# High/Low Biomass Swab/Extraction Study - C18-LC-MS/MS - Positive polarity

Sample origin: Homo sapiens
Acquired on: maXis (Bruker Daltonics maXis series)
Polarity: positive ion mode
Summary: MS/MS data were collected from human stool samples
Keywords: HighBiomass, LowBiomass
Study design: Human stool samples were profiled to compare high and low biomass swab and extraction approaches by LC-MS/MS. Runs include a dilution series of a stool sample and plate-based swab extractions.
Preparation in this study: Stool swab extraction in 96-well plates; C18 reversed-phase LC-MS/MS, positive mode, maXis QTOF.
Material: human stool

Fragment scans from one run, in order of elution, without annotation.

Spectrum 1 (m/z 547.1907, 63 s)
Large (over 25%): 188.0694 337.1054 338.1021 | Small (up to 25%): 164.0800 189.0817 199.0691 205.0982 223.1025 235.1118 314.9662 345.1179 349.0366 414.9239 526.9910

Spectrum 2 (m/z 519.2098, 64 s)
Large (over 25%): 188.0703 205.0975 | Small (up to 25%): 170.0700 189.0757 207.1182 308.1022 337.1078 357.1281 358.1057 362.2108 400.1501 428.1611 443.0449 459.1197

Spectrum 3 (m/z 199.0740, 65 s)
Large (over 25%): 77.0397 84.0797 121.0684 130.0858 149.0291 156.1061 157.9722 161.0754 165.0287 176.9918 179.0822 180.0947 181.0886 189.0754

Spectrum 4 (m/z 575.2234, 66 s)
Large (over 25%): 261.1115 303.1701 337.1016 338.1182 365.1340 366.1366 419.0200 481.0421 | Small (up to 25%): 337.1823 401.1610 416.0665 436.9354 441.0594 483.1505

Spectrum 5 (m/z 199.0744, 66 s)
Large (over 25%): 115.9821 124.9759 128.9477 138.0454 141.0611 141.0929 144.9651 153.0337 166.0801 181.0833 187.0740 188.0898 191.0847 199.0722

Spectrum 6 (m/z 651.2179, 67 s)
Large (over 25%): 337.1037 338.1096 | Small (up to 25%): 175.0320 189.0727 293.0338 307.0284 338.1578 363.0477 365.1419 391.0945 427.0430 444.8338 445.1090 497.5732

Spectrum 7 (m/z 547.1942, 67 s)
Large (over 25%): 188.0701 233.0764 337.1042 338.1089 | Small (up to 25%): 205.0986 247.0231 275.0723 299.1060 341.1280 347.0226 351.1383 371.0984 389.0880 504.1228

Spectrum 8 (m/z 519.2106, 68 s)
Large (over 25%): 188.0699 193.2206 205.0982 206.0984 214.0468 279.0742 337.1045 363.0364 367.3029 399.9157 | Small (up to 25%): 170.0623 277.0775 325.1815 389.1531

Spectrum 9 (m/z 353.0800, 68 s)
Large (over 25%): 143.1051 169.0087 176.8279 183.0978 188.0621 205.1003 219.0644 221.0759 223.1025 249.0993 282.0772 282.9026 291.0666 351.2141

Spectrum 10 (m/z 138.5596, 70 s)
Large (over 25%): 79.0244 80.9447 84.9663 93.0698 96.0587 98.9584 107.0051 109.0384 116.9670 117.0423 121.0377 122.0637 126.0407 130.9991

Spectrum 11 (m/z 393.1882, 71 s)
Large (over 25%): 188.0699 233.0800 | Small (up to 25%): 132.0274 181.0689 183.1005 205.0976 229.1506 232.9311 235.0860 256.1333 273.0515 280.0541 292.1022 367.0859

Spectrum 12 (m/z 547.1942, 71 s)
Large (over 25%): 188.0699 205.0963 233.0777 337.1055 | Small (up to 25%): 188.0994 194.0008 206.1010 265.1525 282.9796 309.0559 315.7643 338.1074 410.0462 526.9911

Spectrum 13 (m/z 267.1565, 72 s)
Large (over 25%): 109.0425 153.0485 153.0657 179.0876 180.0922 181.0512 184.9997 188.1008 194.9933 200.0508 204.0755 214.0468 223.1203 267.1584

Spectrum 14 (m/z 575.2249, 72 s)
Large (over 25%): 240.9458 249.0679 261.1134 261.2046 334.1299 337.1039 338.1103 361.1636 365.1311 365.1729 366.1518 371.2074 411.1562 426.1725

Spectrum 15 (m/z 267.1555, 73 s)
Large (over 25%): 143.1063 249.1476 267.1578 | Small (up to 25%): 107.0894 137.0661 200.1098 201.0864 205.0712 230.0814 232.0882 249.0804 251.0391 258.1257 259.1233

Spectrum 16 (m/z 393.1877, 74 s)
Large (over 25%): 233.0784 | Small (up to 25%): 125.0953 183.0968 188.0717 189.0719 205.1007 217.0748 225.1143 233.1192 234.0795 251.0927 311.0162 319.1826 377.3268

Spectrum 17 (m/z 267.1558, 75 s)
Large (over 25%): 153.0538 251.0675 267.1576 | Small (up to 25%): 133.1078 135.1201 159.1188 180.0947 198.0256 201.0785 219.0761 220.0955 236.0699 236.0944 249.1432

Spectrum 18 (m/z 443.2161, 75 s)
Large (over 25%): 188.0721 205.0991 233.0779 | Small (up to 25%): 125.0960 159.0906 196.9527 234.0839 261.1136 285.0623 302.0911 303.0231 325.0954 370.1050 418.0602

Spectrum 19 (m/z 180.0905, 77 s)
Large (over 25%): 96.0567 105.0350 124.0527 125.0959 139.9652 142.0712 143.1087 144.1062 149.0582 151.1237 157.0548 159.0837 171.0829 180.0895

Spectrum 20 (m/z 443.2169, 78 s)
Large (over 25%): 89.9789 125.0959 188.0698 189.0758 205.0965 206.1013 233.0796 378.1111 | Small (up to 25%): 194.1281 215.1097 222.9421 247.0575 303.1805 420.1644

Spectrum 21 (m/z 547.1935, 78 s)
Large (over 25%): 188.0704 205.0976 337.1038 | Small (up to 25%): 146.0618 170.0000 233.0808 246.0834 310.1892 321.0358 338.1108 365.1370 369.0271 384.1739 526.9771

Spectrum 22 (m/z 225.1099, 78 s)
Large (over 25%): 117.9841 143.1071 143.9996 172.0202 175.1136 179.0902 180.0920 183.0308 188.0816 196.0887 199.0680 203.0548 203.0782 225.1080

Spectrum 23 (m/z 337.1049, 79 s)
Large (over 25%): 188.0693 337.1065 | Small (up to 25%): 179.0694 183.0978 192.0808 204.0581 205.0979 217.9974 223.1134 257.0972 258.0331 299.0165 303.1979 307.1050

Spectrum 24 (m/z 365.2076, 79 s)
Large (over 25%): 188.0708 205.0964 | Small (up to 25%): 144.0831 170.0623 181.0865 183.1003 183.1223 189.0762 206.0990 221.0987 233.1192 244.8437 314.1234 332.1232

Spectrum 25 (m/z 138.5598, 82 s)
Large (over 25%): 78.9501 79.0544 89.0291 94.0255 96.0879 97.9977 111.0406 115.9736 121.0383 123.0806 126.0429 128.0517 133.8751 135.0486

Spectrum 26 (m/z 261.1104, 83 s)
Large (over 25%): 261.1135 | Small (up to 25%): 130.0495 132.1014 143.1053 170.0571 171.0823 180.0891 185.0862 187.0851 188.0703 196.0553 198.1108 209.0614 215.1010

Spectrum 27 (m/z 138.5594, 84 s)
Large (over 25%): 84.9626 93.0339 97.0629 99.0790 102.9704 106.0427 108.0338 111.0782 114.9651 118.0489 120.0315 120.9591 121.0404 126.0428

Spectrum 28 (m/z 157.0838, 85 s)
Large (over 25%): 91.0306 97.0644 98.9781 141.0564 144.0521 157.0818 | Small (up to 25%): 106.9896 111.0825 115.0718 121.0633 124.0486 127.0511 139.0776 147.0383

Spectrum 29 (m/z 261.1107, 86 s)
Large (over 25%): 261.1111 | Small (up to 25%): 125.0999 126.0875 130.0512 132.1005 143.1090 170.1116 171.0857 180.0892 199.0635 204.8258 217.0810 244.1113 245.0710

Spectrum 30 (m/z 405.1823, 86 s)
Large (over 25%): 149.0590 181.0536 188.0708 199.0637 205.0973 227.0668 233.0779 243.0862 245.0691 263.0789 359.1812 | Small (up to 25%): 217.0740 246.0762 405.1812

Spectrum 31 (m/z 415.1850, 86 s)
Large (over 25%): 188.0701 189.0687 199.0623 205.0976 206.1004 291.0280 | Small (up to 25%): 124.9938 136.0717 149.0899 181.0626 200.9884 206.1311 207.1056 335.1921

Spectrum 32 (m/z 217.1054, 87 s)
Large (over 25%): 91.0306 105.0345 106.0304 123.0806 127.9766 155.1117 158.0598 171.0698 181.1075 181.1342 183.1008 195.0498 199.0959 217.1066

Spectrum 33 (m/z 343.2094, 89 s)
Large (over 25%): 163.0749 183.0995 | Small (up to 25%): 105.0322 114.0907 164.0808 171.8665 184.1026 185.1042 224.0420 239.1432 261.0954 267.0575 323.1770 327.1960

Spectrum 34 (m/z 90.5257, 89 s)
Large (over 25%): 79.0214 88.0223 90.5246 | Small (up to 25%): 80.6570 85.5225

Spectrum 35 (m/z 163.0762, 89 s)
Large (over 25%): 105.0314 128.0193 130.0224 163.0787 | Small (up to 25%): 109.0405 121.0685 126.0451 131.0378 138.0665 139.9856 140.0471 143.1040 151.0652 161.0407

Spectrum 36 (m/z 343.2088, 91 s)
Large (over 25%): 183.1000 184.1031 | Small (up to 25%): 77.0171 125.0961 136.0764 163.0761 164.0758 165.0952 181.0813 185.1026 199.0988 213.1143 257.0833 273.1798

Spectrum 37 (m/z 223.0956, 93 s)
Large (over 25%): 95.0520 98.9565 99.0391 120.0796 125.0939 138.0993 142.9662 143.1065 166.0870 184.0951 191.0629 213.1056 217.0799 223.0966

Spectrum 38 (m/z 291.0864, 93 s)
Large (over 25%): 123.0458 125.0961 139.0370 143.1065 170.0858 188.0683 203.0741 210.0949 217.0744 221.1145 242.1790 245.0706 246.0682 250.0499

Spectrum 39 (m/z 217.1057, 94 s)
Large (over 25%): 97.0663 143.9974 183.1018 196.0444 217.1055 | Small (up to 25%): 99.0455 116.9994 121.0664 133.0529 139.0472 189.0456 195.0455 207.1172 210.9575

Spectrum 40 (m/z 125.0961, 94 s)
Large (over 25%): 83.0503 90.0224 97.1041 107.0852 120.0795 125.0969 | Small (up to 25%): 84.9594 97.0649 101.9955 106.9989 107.0648

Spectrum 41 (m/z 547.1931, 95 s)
Large (over 25%): 337.1060 | Small (up to 25%): 141.0990 160.9903 188.0664 205.0965 206.1254 211.0613 233.0773 247.0046 291.9731 326.9839 330.8529 338.1141 416.0952

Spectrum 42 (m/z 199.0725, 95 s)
Large (over 25%): 125.0338 141.1037 143.1111 151.0554 159.0537 161.0685 162.0768 164.0806 170.0754 175.0690 179.0859 180.0842 181.0898 199.0696

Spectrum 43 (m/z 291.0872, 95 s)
Large (over 25%): 116.0678 123.0446 124.0442 132.1014 139.0390 143.0517 147.0442 155.0399 165.0651 168.0976 197.0673 207.0550 231.1715 245.0782

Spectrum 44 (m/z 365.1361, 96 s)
Large (over 25%): 143.1088 188.0705 205.0977 221.0258 245.0699 265.0958 365.1378 | Small (up to 25%): 180.0656 197.0506 205.1390 221.0589 240.0950 251.0204 285.1075

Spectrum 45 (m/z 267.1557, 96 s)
Large (over 25%): 107.0854 138.0502 171.0855 227.0338 267.1528 | Small (up to 25%): 168.9882 171.1167 199.0623 204.0612 225.0520 234.0553 237.0395 247.1234 249.0869

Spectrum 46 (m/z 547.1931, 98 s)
Large (over 25%): 233.0785 337.1045 338.1071 | Small (up to 25%): 171.0959 195.0379 203.0683 205.0962 233.1589 235.1150 273.0319 309.1015 354.0506 362.0448 387.2864

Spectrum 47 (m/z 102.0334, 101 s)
Large (over 25%): 79.0170 88.0222 97.0289 | Small (up to 25%): 82.0216 84.9599 85.0268 89.0216 89.0404 91.0307 100.0319

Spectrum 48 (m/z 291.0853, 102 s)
Large (over 25%): 105.0338 123.0417 126.0586 128.0329 130.1640 139.0411 143.1112 153.0658 163.0325 165.0576 188.0846 210.0719 251.0384 291.0829

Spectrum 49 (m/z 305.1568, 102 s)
Large (over 25%): 95.0714 111.0207 155.0424 159.0513 173.0902 200.0650 217.1197 218.0751 221.1086 235.0876 245.0752 287.0815 289.2821 305.1559

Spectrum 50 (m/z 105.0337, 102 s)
Large (over 25%): 77.0372 88.0395 105.0317

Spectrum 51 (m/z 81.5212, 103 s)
Large (over 25%): 79.0162

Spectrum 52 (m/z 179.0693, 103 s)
Large (over 25%): 105.0351 109.0406 121.0686 125.0984 131.0697 157.0492 159.0965 167.0348 170.0755 171.0868 179.0688 | Small (up to 25%): 148.0165 151.0824 157.1190

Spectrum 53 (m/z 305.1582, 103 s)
Large (over 25%): 119.0860 137.0639 142.1235 145.0937 199.0652 201.1690 202.0583 204.0755 217.0698 225.0785 235.0907 260.2001 263.0788 305.1564

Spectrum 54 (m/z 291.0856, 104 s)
Large (over 25%): 105.0346 123.0435 139.0391 151.0384 161.0610 165.0563 183.1046 199.1549 209.0128 220.9903 233.0769 260.0974 263.0847 264.1790

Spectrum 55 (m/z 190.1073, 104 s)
Large (over 25%): 87.0440 88.0741 100.9781 107.9616 121.0335 127.0830 130.0910 146.0420 148.0953 149.9661 155.0697 167.9736 171.1061 190.1110

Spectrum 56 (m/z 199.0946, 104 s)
Large (over 25%): 91.0079 97.9897 116.0336 119.0491 140.0689 145.0730 171.0860 173.0467 176.0068 181.1243 182.0957 185.0107 197.0450 199.0966

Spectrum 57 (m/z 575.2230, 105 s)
Large (over 25%): 261.1133 337.1028 338.1095 365.1347 | Small (up to 25%): 158.1274 189.0593 258.1068 267.0466 309.7940 363.0556 365.1859 415.1227 416.0776 425.1147

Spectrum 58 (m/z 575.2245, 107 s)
Large (over 25%): 261.1058 337.1084 365.1386 366.1431 | Small (up to 25%): 197.1678 199.0708 217.0945 261.0643 267.0466 303.1220 338.1492 401.0221 500.1715 561.9382

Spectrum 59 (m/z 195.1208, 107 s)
Large (over 25%): 97.9464 98.0645 133.0276 149.0681 154.0858 155.0771 162.0507 163.0275 177.0895 178.0994 180.0522 184.0627 185.0647 187.0798

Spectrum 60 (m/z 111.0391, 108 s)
Large (over 25%): 79.0173 83.0856 87.0054 88.0217 97.0271 97.0434 99.0118 105.8647 108.9450 109.0383 111.0427

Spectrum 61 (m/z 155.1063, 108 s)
Large (over 25%): 95.0494 95.0908 99.0495 107.0505 109.0696 113.9634 123.0300 133.0506 134.0271 134.0616 135.0417 136.0301 144.0452 152.0542

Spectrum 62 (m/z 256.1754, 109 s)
Large (over 25%): 133.0886 163.0762 170.0781 212.1635 227.1208 239.1479 239.2333 247.0825 249.1185 | Small (up to 25%): 113.0949 177.1217 179.1038 215.1538 215.1976

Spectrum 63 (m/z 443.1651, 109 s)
Large (over 25%): 233.0777 | Small (up to 25%): 128.0712 137.0686 153.0241 175.1060 183.1065 195.9220 199.0596 204.0840 231.1657 241.0387 288.0729 320.1090 327.1280

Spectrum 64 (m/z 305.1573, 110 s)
Large (over 25%): 238.0906 245.0689 263.0763 303.1486 305.1562 | Small (up to 25%): 89.0238 116.0707 137.0602 153.0978 185.0918 204.0328 225.0788 227.0589 295.1617

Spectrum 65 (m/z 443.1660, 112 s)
Large (over 25%): 112.0526 154.0610 160.9902 206.9625 219.0630 233.0809 234.0855 265.1427 307.1469 335.1083 359.2204 374.1589 407.1364 409.1551

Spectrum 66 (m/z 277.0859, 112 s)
Large (over 25%): 143.1053 149.0237 151.0040 153.0239 165.0159 209.1534 212.0994 217.1073 228.0984 237.0607 246.1053 251.0752 259.1233 260.1100

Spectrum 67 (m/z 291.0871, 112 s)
Large (over 25%): 119.0490 123.0431 139.0376 143.0897 145.0824 165.0637 170.9970 199.0617 199.1464 203.0994 207.0664 233.0252 270.0602 291.0834

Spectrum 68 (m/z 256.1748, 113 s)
Large (over 25%): 103.0756 105.0327 105.9444 133.0860 151.1042 163.0724 189.0509 209.0672 217.0387 219.0115 228.1014 231.0989 239.1502 241.9901

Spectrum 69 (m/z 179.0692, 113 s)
Large (over 25%): 92.0025 92.9509 105.0357 125.0960 136.9381 139.9629 144.9795 146.0708 147.0407 156.0366 157.0516 159.9640 167.0501 167.9820

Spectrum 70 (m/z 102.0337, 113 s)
Large (over 25%): 79.0173 88.0236 97.0286 | Small (up to 25%): 79.0898 84.9613 87.9313 88.0432 94.0621 99.0256 99.9053 102.0357

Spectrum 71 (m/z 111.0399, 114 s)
Large (over 25%): 88.0259 92.0083 97.0257 97.9956 99.0098 102.0337 106.0366 111.0438 | Small (up to 25%): 98.8991

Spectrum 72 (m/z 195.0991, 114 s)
Large (over 25%): 105.0365 106.0386 108.9658 131.1038 133.0826 140.9762 147.0553 152.9600 154.0784 164.0470 167.0784 174.0786 177.1137 179.1063

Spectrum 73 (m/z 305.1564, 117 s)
Large (over 25%): 305.1561 | Small (up to 25%): 140.0688 173.0963 177.0686 185.0565 185.0863 190.1076 210.0948 217.0709 263.0866 265.0618 265.0829 268.0742 303.1894

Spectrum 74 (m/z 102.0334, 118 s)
Large (over 25%): 79.0185 88.0236 97.0291 | Small (up to 25%): 74.9874 84.9608 84.9993 88.0003 89.0347 100.0312

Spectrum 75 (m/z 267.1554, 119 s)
Large (over 25%): 180.2255 185.0781 216.0001 225.0578 231.1412 249.0836 257.0823 259.0657 267.1593 | Small (up to 25%): 93.0755 139.0513 207.0626 209.0442 225.0190

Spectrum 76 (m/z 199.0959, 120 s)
Large (over 25%): 139.0705 199.0930 | Small (up to 25%): 95.0481 111.0836 139.0893 151.8579 152.0344 158.9731 163.0757 167.0116 170.0833 181.0854 188.0174 190.9281

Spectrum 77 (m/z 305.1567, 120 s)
Large (over 25%): 305.1612 | Small (up to 25%): 113.0588 113.1370 156.1087 165.0620 178.0701 216.1112 217.0749 238.0821 276.0922 277.0259 286.1171 293.0305 303.1323

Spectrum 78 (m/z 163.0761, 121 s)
Large (over 25%): 105.0342 111.9980 119.9771 129.0607 130.0336 130.0407 130.0454 131.0332 139.0083 139.0354 139.9826 149.9894 151.0529 163.0729

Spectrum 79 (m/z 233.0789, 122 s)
Large (over 25%): 233.0792 | Small (up to 25%): 130.0836 131.9748 138.8362 160.0331 172.0975 174.0550 175.0896 212.7631 215.0341 215.9827 219.9098 224.0836 226.0672

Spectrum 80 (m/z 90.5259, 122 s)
Large (over 25%): 88.0246

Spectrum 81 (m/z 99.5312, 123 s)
Large (over 25%): 83.0040

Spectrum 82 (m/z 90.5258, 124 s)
Large (over 25%): 79.0170 88.0237 | Small (up to 25%): 82.9406

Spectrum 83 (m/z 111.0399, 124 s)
Large (over 25%): 87.0062 88.0209 97.0286 99.9418 100.0333 108.0111

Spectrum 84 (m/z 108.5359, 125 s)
Large (over 25%): 86.5053 97.0277 97.5257 98.5133

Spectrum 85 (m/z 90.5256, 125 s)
Large (over 25%): 79.0173 88.0211 | Small (up to 25%): 84.0142

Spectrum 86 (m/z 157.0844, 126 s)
Large (over 25%): 81.0700 91.0534 115.0782 125.0026 126.9171 139.1070 139.9841 155.0275 157.0854 | Small (up to 25%): 95.0481 97.0652 113.9654 124.0243 129.9952

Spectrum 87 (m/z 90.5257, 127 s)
Large (over 25%): 78.9413 79.0155 79.0279 88.0234

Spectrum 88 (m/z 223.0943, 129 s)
Large (over 25%): 223.0941 | Small (up to 25%): 107.0483 120.0795 140.9644 150.0454 160.1086 166.0648 179.0850 183.1059 196.0972 197.1287 199.0230 200.9348 201.0222

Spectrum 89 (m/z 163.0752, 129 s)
Large (over 25%): 97.9956 105.0331 116.0892 130.0463 131.0423 132.8442 139.9842 140.9835 144.0740 149.9821 151.0627 153.0707 160.0733 163.0726

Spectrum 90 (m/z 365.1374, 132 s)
Large (over 25%): 105.0725 111.0805 120.0825 167.0739 168.0720 201.0884 223.0952 225.1028 230.1239 303.1390 311.1498 365.1350 | Small (up to 25%): 219.1353 276.0779

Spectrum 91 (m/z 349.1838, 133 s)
Large (over 25%): 349.1837 | Small (up to 25%): 139.1106 153.0557 185.0825 186.0847 191.0618 221.0496 223.1028 261.0443 261.1568 274.0693 287.0818 288.1180 347.2143
